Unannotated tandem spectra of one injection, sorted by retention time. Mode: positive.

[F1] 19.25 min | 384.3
strong (>30%): 233.0 262.9 281.1 299.2 313.2 331.2 349.2 384.4
medium (5-30%): 129.0 130.9 161.2 176.9 185.1 187.1 199.0 206.2 217.0 221.1 230.9 259.3 263.5 268.5 273.1 312.4 317.0 320.6 321.3 323.0 324.1 329.9 330.7 333.3 338.9 348.5 360.6 366.3

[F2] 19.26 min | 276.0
strong (>30%): 215.1 216.0 234.2 234.9 239.0 257.1 258.0
medium (5-30%): 120.0 147.2 157.0 170.8 187.0 202.1 223.1 225.2 231.0 232.1 236.2 243.4 248.0 260.3 276.0
weak (<5%): 127.1 128.1 162.1 169.1 185.0 186.2 221.0 266.6

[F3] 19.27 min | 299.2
strong (>30%): 281.2
medium (5-30%): 143.1 145.0 157.0 159.0 171.0 185.1 188.9 197.1 201.1 211.0 213.2 215.2 221.2 229.0 237.2 239.1 253.4 257.1 263.1 271.1 284.1 299.3
weak (<5%): 129.0 147.1 169.1 177.0 179.1 183.0 203.2 206.9 225.2 244.7 267.1 279.2 280.2

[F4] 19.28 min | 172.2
strong (>30%): 151.4 172.1
medium (5-30%): 87.9 89.0 102.0 116.0 130.1 154.0 160.3
weak (<5%): 85.0 89.9 125.9 152.1 155.1 169.0

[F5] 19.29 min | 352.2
strong (>30%): 299.1 317.1
medium (5-30%): 235.0 281.2 293.2 307.2 315.8 316.5 334.2 335.3 352.3
weak (<5%): 132.9 147.1 165.3 202.8 213.3 215.2 225.2 255.4 289.2 305.9 311.1 324.3

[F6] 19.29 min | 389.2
strong (>30%): 279.0 371.3 380.3
medium (5-30%): 149.1 181.1 185.3 215.3 229.1 235.2 240.2 247.2 259.1 263.0 269.5 272.2 291.3 293.0 295.3 299.2 307.1 309.1 317.4 319.5 326.1 330.3 343.1 353.3 357.0 361.2 370.7 372.5 389.3
weak (<5%): 153.1 310.0 310.9 333.2

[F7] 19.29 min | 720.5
strong (>30%): 239.2 445.7 486.2 498.0 594.2 684.0 702.4 703.0 703.5
medium (5-30%): 283.1 369.8 505.1
weak (<5%): 422.9

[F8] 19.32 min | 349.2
strong (>30%): 299.2 313.3 331.1
medium (5-30%): 149.1 235.3 253.2 257.1 281.2 303.2 317.1 349.2
weak (<5%): 112.9 117.0 139.1 145.2 156.1 163.1 185.0 187.2 205.2 214.0 227.1 233.3 241.1 242.5 249.2 261.1 261.7 263.1 271.5 273.3 277.2 293.3 295.5 304.7 332.0

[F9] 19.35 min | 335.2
strong (>30%): 299.1 317.1
medium (5-30%): 149.1 165.2 215.2 219.2 247.0 256.3 259.2 271.2 281.1 284.1 299.6
weak (<5%): 133.0 155.1 157.1 159.0 163.0 170.8 187.2 193.3 213.1 222.2 223.2 227.0 239.3 245.3 253.1 254.9 261.3 275.2 289.0 291.0 293.2 306.3 308.1

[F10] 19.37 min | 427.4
strong (>30%): 269.0
medium (5-30%): 128.9 146.8 149.0 225.1 251.1 287.1 301.0 315.3 390.7 391.4 409.1
weak (<5%): 208.1 221.1 253.4 279.2 290.1 291.2 299.0 307.3 321.0 335.2 373.2 381.1 387.5 399.5 408.3 410.1 417.9

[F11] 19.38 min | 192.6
strong (>30%): 150.8 151.9
medium (5-30%): 118.8 149.8 172.0 174.2 175.0
weak (<5%): 137.0 146.9 164.1 171.4 180.7

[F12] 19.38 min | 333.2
strong (>30%): 297.1 301.1 315.1
medium (5-30%): 149.2 165.2 179.1 187.1 219.2 227.1 252.2 252.8 265.3 279.0 283.1 304.4 315.8 324.2 333.2
weak (<5%): 116.9 147.0 161.1 163.0 169.2 181.1 185.1 190.8 199.0 221.3 223.3 225.1 233.2 237.1 255.2 263.4

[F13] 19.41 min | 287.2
strong (>30%): 253.2 271.2
medium (5-30%): 129.2 145.2 149.1 161.0 165.1 187.1 190.9 204.1 215.2 218.1 220.9 229.0 243.3 247.0 247.7
weak (<5%): 132.6 147.0 151.2 159.0 169.0 173.2 183.1 194.9 223.4 231.2 233.1 244.3 245.0 245.7 251.0 261.0 268.7 272.2 273.1

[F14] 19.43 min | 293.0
strong (>30%): 219.1 251.1 275.1
medium (5-30%): 149.0 165.2 177.2 220.1 233.2 237.1 264.3 274.2 293.0
weak (<5%): 101.1 159.0 175.4 179.3 196.3 217.2 232.3 235.7 238.2 243.2 249.2 257.2 261.5 263.0 265.1 267.5 272.1

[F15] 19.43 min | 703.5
strong (>30%): 483.4 549.2 639.4 671.5
medium (5-30%): 207.1 221.0 252.9 281.2 289.5 299.1 317.4 327.1 343.5 361.6 365.3 373.0 485.2 489.1 515.3 528.7 551.6 561.4 593.2 611.3 617.6 623.9 643.5 644.9 667.3 685.6
weak (<5%): 263.1 313.2 323.3 371.1 387.4 437.4

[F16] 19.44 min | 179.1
strong (>30%): 56.8 151.0 179.1
medium (5-30%): 121.0 132.9 137.0 137.9 150.0 161.0
weak (<5%): 83.0 95.0 109.0 119.0 123.0 161.9 169.6 170.1

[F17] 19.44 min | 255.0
strong (>30%): 87.9 237.1
medium (5-30%): 119.2 130.1 199.1 213.1 234.4
weak (<5%): 109.1 133.0 147.2 153.0 159.1 171.1 179.0 185.1 191.0 195.0 196.1 198.1 208.2 209.2 211.1 212.1 214.0 219.1 223.2 236.2 238.1 239.0 255.2

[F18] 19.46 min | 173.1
strong (>30%): 94.9 131.9 145.0 173.0
medium (5-30%): 66.9 128.9 130.0 131.0 143.0 155.0 160.7
weak (<5%): 91.0 117.0 141.1 152.0 152.6

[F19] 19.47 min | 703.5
strong (>30%): 281.4 432.2 479.0 612.4 668.9 672.5 686.4 687.0
medium (5-30%): 251.2 280.8 284.3 327.2 353.1 361.1 377.3 385.3 392.3 393.0 395.0 405.6 434.0 484.0 505.2 543.2 562.5 594.5 611.5 622.4 640.5 646.5 658.3
weak (<5%): 283.2 344.2 566.2

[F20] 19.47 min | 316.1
strong (>30%): 298.2 316.2
medium (5-30%): 157.8 186.9 191.2 206.1 209.2 211.1 222.8 227.3 243.1 249.3 250.3 251.1 252.1 255.4 260.1 262.5 266.2 269.3 270.2 271.1 275.2 280.5 286.4 288.0 297.2 301.1
weak (<5%): 125.1 176.1 189.9 195.0 259.3 261.0 274.1 299.2

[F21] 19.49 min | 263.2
strong (>30%): 227.1 245.1
medium (5-30%): 134.9 147.0 149.1 159.0 161.1 177.0 179.0 199.2 209.0 217.0
weak (<5%): 107.1 111.1 119.0 131.1 133.0 143.2 163.0 171.0 183.2 185.0 207.1 221.1 235.3

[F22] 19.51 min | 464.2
strong (>30%): 268.0 299.3 324.4 364.0 365.4 384.1 386.9 387.6 401.4 417.3 427.2 443.8 445.0 446.2 447.1 455.2
medium (5-30%): 143.2 150.3 219.4 239.2 257.2 259.2 285.2 308.1 317.1 335.1 343.1 347.1 352.3 366.1 385.0 410.7 422.7 428.0 429.3 437.0

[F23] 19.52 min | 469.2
strong (>30%): 323.2 371.2 389.3 409.2 431.0 433.1 451.1 460.7
medium (5-30%): 171.2 193.2 211.4 213.0 215.3 245.2 247.1 249.3 253.2 270.9 275.4 295.2 305.3 333.3 349.1 354.9 391.1 410.1 411.2 413.2 415.5 423.2 424.3 429.9 438.1 445.5 450.2 469.1

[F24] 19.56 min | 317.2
strong (>30%): 282.3 300.1
medium (5-30%): 170.2 186.0 208.3 210.1 216.1 230.0 244.1 246.1 254.2 264.1
weak (<5%): 138.9 158.0 174.2 187.1 190.3 198.2 206.2 209.0 218.3 240.1 245.0 256.1 258.2 271.6 273.3 301.0

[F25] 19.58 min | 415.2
strong (>30%): 119.0 295.1
medium (5-30%): 132.8 251.2 259.0 277.0 279.1 299.3 397.0
weak (<5%): 127.1 144.8 151.1 183.2 247.0 315.4 367.2 369.3 383.2 394.8 406.2 415.3

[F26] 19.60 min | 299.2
strong (>30%): 263.1 281.2
medium (5-30%): 129.0 145.1 147.1 157.1 165.0 169.2 171.0 183.1 185.1 197.1 199.1 211.1 213.1 221.0 225.1 229.0 237.3 239.2 245.3 253.2 257.1 271.1 299.2
weak (<5%): 116.9 121.1 131.1 143.1 159.1 173.1 195.1 207.2 217.0 219.1 243.2

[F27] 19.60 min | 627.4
strong (>30%): 402.2 437.4 486.6 528.8 581.2 609.1
medium (5-30%): 194.9 265.2 269.1 287.1 325.1 343.2 405.3 532.9 549.3 567.0 574.1 591.3 599.4 607.7
weak (<5%): 569.6

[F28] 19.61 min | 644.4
strong (>30%): 285.3 303.2 626.8
medium (5-30%): 292.8 392.6 464.5 465.2 473.4 497.9 523.2 523.7 590.7 609.3 626.1 627.5
weak (<5%): 251.5 395.1 539.2 606.3 614.9 617.4

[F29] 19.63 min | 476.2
strong (>30%): 211.2 255.3 289.3 324.8 333.1 347.1 355.7 362.0 375.4 396.1 419.1 457.2 459.1 467.1
medium (5-30%): 245.5 253.1 258.3 271.9 273.2 301.2 304.0 305.4 330.1 334.4 337.2 391.3 392.2 395.4 412.2 416.6 418.6 429.6 434.9 439.7 441.0 458.2

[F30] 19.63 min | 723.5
strong (>30%): 492.6 644.2 687.3 705.2
medium (5-30%): 343.5 355.3 383.3 582.8 640.9 655.2 684.9 707.1
weak (<5%): 291.2 390.4 425.2 531.2

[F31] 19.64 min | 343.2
strong (>30%): 325.2
medium (5-30%): 211.2 213.1 229.1 231.1 237.2 255.1 279.3 289.2 297.1 307.2
weak (<5%): 139.0 163.1 169.0 173.0 195.1 209.1 215.1 219.1 223.2 225.2 227.0 233.0 240.3 241.2 247.3 251.1 265.1 271.2 273.1 283.2 285.1 298.3 343.4

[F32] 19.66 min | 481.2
strong (>30%): 382.5 383.2 401.2 418.4 434.8 463.1 469.1
medium (5-30%): 256.2 285.2 294.0 299.1 309.3 310.4 325.3 362.2 371.3 376.2 381.3 398.2 399.2 403.3 409.4 410.5 423.2 427.3 429.4 431.1 435.4 445.4 460.3 472.0
weak (<5%): 288.9 301.0 329.2 365.5 401.7

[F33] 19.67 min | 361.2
strong (>30%): 325.2 343.1
medium (5-30%): 187.0 205.2 239.2 245.2 279.2 289.2 303.3 318.8 320.0 331.3
weak (<5%): 115.2 119.1 159.3 182.1 207.0 211.1 212.9 214.4 217.5 219.1 223.1 227.1 228.1 257.0 263.2 265.5 278.2 283.3 287.2 307.2 316.2 343.9

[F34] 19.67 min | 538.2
strong (>30%): 305.3 418.0 464.2 475.1 492.1 496.9
medium (5-30%): 176.1 238.0 255.1 282.3 293.2 311.2 325.9 355.3 390.9 395.3 446.1 452.2 457.2 493.0 493.6 502.4 519.4 520.3 521.1 528.8
weak (<5%): 168.2 215.2 407.8 448.3 495.2 506.8

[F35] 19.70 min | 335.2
strong (>30%): 317.2
medium (5-30%): 149.1 203.5 205.0 215.5 253.2 260.9 271.2 278.9 281.3 289.0 299.4 314.5 316.6 326.3 335.4
weak (<5%): 141.0 185.0 197.0 207.9 213.4 217.1 223.2 225.0 259.3 263.3 276.0 277.3 283.1 290.2 293.9

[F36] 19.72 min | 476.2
strong (>30%): 259.0 285.3 394.2 459.1 465.3
medium (5-30%): 199.1 225.6 227.1 271.4 312.0 334.9 337.1 339.3 364.3 385.2 396.7 400.9 416.9 423.0 427.5 431.0 440.7 476.3
weak (<5%): 148.0

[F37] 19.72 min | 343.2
strong (>30%): 326.2
medium (5-30%): 195.2 214.3 230.2 230.9 232.1 256.2 266.6 280.3 281.1 290.2 298.3 307.6 308.2
weak (<5%): 113.3 182.2 187.2 193.3 210.0 212.2 220.2 224.1 228.3 240.4 241.4 244.2 248.0 252.2 255.2 262.2 264.3 268.4 269.9 274.1 299.0 325.2

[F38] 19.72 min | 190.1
strong (>30%): 148.9
medium (5-30%): 148.0 169.0 169.6 171.9 173.0 190.1
weak (<5%): 82.9 90.1 119.2 130.1 130.9 138.2 144.1 146.0 158.2 166.9 180.2

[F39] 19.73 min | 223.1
strong (>30%): 178.0
medium (5-30%): 165.0 177.0 182.9
weak (<5%): 120.9 203.1 205.0 206.1

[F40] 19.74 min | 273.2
strong (>30%): 227.9 255.2
medium (5-30%): 133.0 167.0 213.3 226.9 273.2
weak (<5%): 131.1 137.1 159.3 171.1 173.2 199.0 214.9 217.2 220.2 231.1 245.0 246.3 261.3 264.0

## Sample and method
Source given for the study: sea water
Instrument: TSQ Vantage (Thermo Scientific)
Setting: coastal bay, surface water
Method: reverse phase LC, TSQ Vantage SRM, ESI
Material: surface seawater
Title: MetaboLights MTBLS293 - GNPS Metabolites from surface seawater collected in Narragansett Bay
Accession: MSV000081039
